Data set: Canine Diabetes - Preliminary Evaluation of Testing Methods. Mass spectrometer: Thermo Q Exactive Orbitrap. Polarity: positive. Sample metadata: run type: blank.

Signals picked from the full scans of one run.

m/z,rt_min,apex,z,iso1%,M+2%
94.065,14.69,8.0e4,-,-,-
88.509,14.70,6.9e4,-,-,-
313.142,14.70,3.9e5,1,23,-
275.257,14.70,1.7e5,1,19,-
91.054,14.70,7.0e4,-,-,-
230.580,14.71,1.8e5,2,26,-
297.240,14.71,1.4e5,-,-,-
301.140,14.71,1.3e5,-,-,-
190.049,14.71,1.1e5,-,-,-
207.571,14.71,7.0e4,-,-,-
209.069,14.71,3.5e5,2,23,-
210.067,14.71,1.1e5,-,-,-
208.069,14.71,8.4e4,-,-,-
207.501,14.71,8.0e4,-,-,-
111.143,14.72,7.7e4,-,-,-
363.309,14.72,1.5e5,1,23,-
283.262,14.72,9.3e4,-,-,-
380.336,14.73,4.6e5,1,20,-
91.006,14.73,1.5e5,-,-,-
113.070,14.73,7.0e4,-,-,-
92.006,14.73,1.1e5,-,-,-
81.520,14.73,4.8e5,-,-,-
228.232,14.73,2.1e5,-,-,-
385.291,14.73,2.0e5,1,24,-
84.058,14.74,1.1e5,-,-,-
92.006,14.75,1.2e5,-,-,-
114.518,14.76,7.7e4,-,-,-
356.284,14.76,6.8e4,-,-,-
334.303,14.76,6.5e4,-,-,-
256.299,14.77,3.6e5,-,-,-
443.333,14.77,3.4e5,1,27,-
421.351,14.77,1.5e5,1,36,-
141.528,14.77,9.7e4,-,-,-
89.008,14.77,4.8e5,-,-,-
213.184,14.78,7.5e4,-,-,-
432.259,14.78,7.1e4,-,-,-
98.515,14.78,7.6e4,-,-,-
257.303,14.78,7.0e4,-,-,-
81.520,14.79,4.5e5,-,-,-
85.076,14.80,2.8e5,-,-,-
341.265,14.80,3.5e5,-,-,-
91.008,14.80,3.1e5,-,-,-
485.112,14.80,2.8e5,1,38,32
70.991,14.80,1.7e5,-,-,-
207.501,14.80,6.8e4,-,-,-
89.008,14.81,4.9e5,-,-,-
319.283,14.81,2.7e5,1,19,-
149.045,14.81,9.5e4,-,-,-
371.100,14.81,9.3e4,-,-,-
480.156,14.81,4.7e5,1,45,29
190.071,14.81,1.7e5,-,-,-
223.063,14.81,1.6e5,1,21,-
297.082,14.81,9.9e4,-,-,-
421.256,14.81,8.9e4,-,-,-
421.754,14.82,8.0e4,2,53,-
286.310,14.83,3.6e5,1,19,-
112.050,14.83,1.0e5,-,-,-
526.430,14.83,8.9e4,-,-,-
377.325,14.84,3.7e5,1,25,-
395.355,14.84,2.7e5,1,18,-
92.006,14.84,1.1e5,-,-,-
81.520,14.84,4.1e5,-,-,-
92.503,14.84,2.8e5,-,-,-
343.285,14.84,7.4e4,-,-,-
768.592,14.84,1.3e5,-,-,-
114.518,14.85,8.7e4,-,-,-
299.257,14.85,8.1e4,-,-,-
91.008,14.86,2.9e5,-,-,-
92.006,14.86,1.1e5,-,-,-
289.273,14.86,8.6e4,-,-,-
113.070,14.86,8.4e4,-,-,-
100.076,14.86,6.9e4,-,-,-
406.249,14.86,6.5e4,-,-,-
311.255,14.87,7.3e4,-,-,-
81.520,14.87,4.2e5,-,-,-
91.008,14.87,3.2e5,-,-,-
70.991,14.87,1.8e5,-,-,-
84.058,14.87,1.0e5,-,-,-
114.518,14.88,8.8e4,-,-,-
361.166,14.89,7.1e4,-,-,-
355.281,14.89,4.2e5,-,-,-
85.076,14.89,7.2e4,-,-,-
104.107,14.89,6.7e4,-,-,-
95.060,14.90,1.2e5,-,-,-
88.509,14.90,7.3e4,-,-,-
98.961,14.90,7.3e4,-,-,-
91.008,14.90,3.2e5,-,-,-
297.240,14.91,1.2e5,-,-,-
89.008,14.91,4.9e5,-,-,-
81.520,14.91,3.7e5,-,-,-
110.991,14.91,2.5e5,-,-,-
83.041,14.91,9.8e4,-,-,-
334.303,14.91,7.4e4,-,-,-
351.328,14.91,2.1e5,-,-,-
275.257,14.91,1.9e5,1,27,-
848.615,14.91,1.9e5,-,-,-
120.055,14.91,1.6e5,-,-,-
134.071,14.91,1.3e5,-,-,-
119.060,14.91,1.3e5,-,-,-
151.096,14.92,1.1e5,-,-,-
122.022,14.92,9.1e4,-,-,-
85.100,14.92,6.8e4,-,-,-
71.085,14.93,3.8e5,-,-,-
84.057,14.93,2.4e5,-,-,-
108.518,14.93,2.1e5,-,-,-
92.006,14.93,1.6e5,-,-,-
445.763,14.93,9.3e4,-,-,-
230.006,14.93,8.7e4,-,-,-
71.083,14.93,8.6e4,-,-,-
333.298,14.93,3.7e5,-,-,-
304.298,14.93,2.6e5,-,-,-
120.527,14.93,1.2e5,-,-,-
85.101,14.93,1.1e5,-,-,-
155.106,14.93,7.1e4,-,-,-
91.008,14.93,2.7e5,-,-,-
574.575,14.93,2.4e5,1,30,-
202.509,14.93,1.1e5,-,-,-
70.991,14.94,1.4e5,-,-,-
356.285,14.94,1.0e5,-,-,-
618.602,14.94,8.7e4,-,-,-
782.727,14.94,7.8e4,-,-,-
92.006,14.94,1.2e5,-,-,-
89.008,14.94,4.6e5,-,-,-
241.883,14.94,1.6e5,-,-,-
242.678,14.95,2.3e5,2,48,-
177.114,14.95,8.7e4,-,-,-
240.462,14.95,7.4e4,-,-,-
71.085,14.95,3.9e5,-,-,-
121.023,14.95,4.5e5,1,9,-
84.057,14.95,2.4e5,-,-,-
99.014,14.95,1.2e5,-,-,-
78.999,14.95,1.1e5,-,-,-
89.008,14.96,4.9e5,-,-,-
81.520,14.96,3.7e5,-,-,-
91.008,14.96,3.2e5,-,-,-
70.991,14.96,2.5e5,-,-,-
299.256,14.96,2.1e5,-,-,-
85.101,14.96,1.3e5,-,-,-
123.049,14.96,1.0e5,-,-,-
110.988,14.96,2.3e5,-,-,-
102.066,14.96,1.2e5,-,-,-
111.985,14.96,9.3e4,-,-,-
504.345,14.96,9.1e4,-,-,-
253.215,14.96,6.6e4,-,-,-
92.503,14.97,2.7e5,-,-,-
119.013,14.97,1.3e5,-,-,-
92.006,14.97,1.1e5,-,-,-
434.257,14.97,1.0e5,-,-,-
85.101,14.97,9.9e4,-,-,-
217.979,14.97,8.6e4,-,-,-
113.071,14.97,1.9e5,-,-,-
849.618,14.98,1.0e5,-,-,-
767.579,14.98,1.1e5,-,-,-
84.057,14.98,2.1e5,-,-,-
242.186,14.99,5.0e5,1,18,-
81.520,14.99,3.3e5,-,-,-
78.999,14.99,1.1e5,-,-,-
98.515,14.99,7.0e4,-,-,-
70.991,15.00,1.9e5,-,-,-
83.081,15.00,1.1e5,-,-,-
189.113,15.00,7.8e4,-,-,-
92.503,15.00,2.9e5,-,-,-
433.257,15.00,1.6e5,-,-,-
443.334,15.01,9.4e4,-,-,-
732.552,15.01,2.1e5,-,-,-
184.485,15.01,6.7e4,-,-,-
90.526,15.02,4.2e5,-,-,-
110.990,15.02,2.5e5,-,-,-
91.005,15.02,1.2e5,-,-,-
111.987,15.02,1.1e5,-,-,-
342.277,15.02,1.0e5,-,-,-
93.503,15.02,9.1e4,-,-,-
89.008,15.02,4.8e5,-,-,-
110.023,15.02,3.3e5,-,-,-
406.748,15.02,8.5e4,-,-,-
255.231,15.02,8.4e4,-,-,-
106.046,15.02,6.7e4,-,-,-
117.028,15.02,7.3e4,-,-,-
702.561,15.02,6.6e4,-,-,-
757.556,15.03,9.8e4,-,-,-
241.215,15.03,9.0e4,-,-,-
202.509,15.03,8.5e4,-,-,-
199.169,15.03,4.4e5,-,-,-
703.571,15.03,9.5e4,-,-,-
129.127,15.03,6.6e4,-,-,-
81.045,15.03,1.9e5,-,-,-
123.049,15.03,9.8e4,-,-,-
425.214,15.03,7.0e4,-,-,-
147.983,15.03,6.5e4,-,-,-
111.116,15.04,2.2e5,-,-,-
289.273,15.04,1.2e5,-,-,-
403.232,15.04,1.4e5,-,-,-
398.760,15.04,7.0e4,-,-,-
101.060,15.04,6.8e4,-,-,-
284.910,15.05,1.9e5,-,-,-
125.529,15.05,1.2e5,-,-,-
91.008,15.05,3.1e5,-,-,-
311.255,15.05,9.9e4,-,-,-
111.055,15.05,7.2e4,-,-,-
81.520,15.06,3.3e5,-,-,-
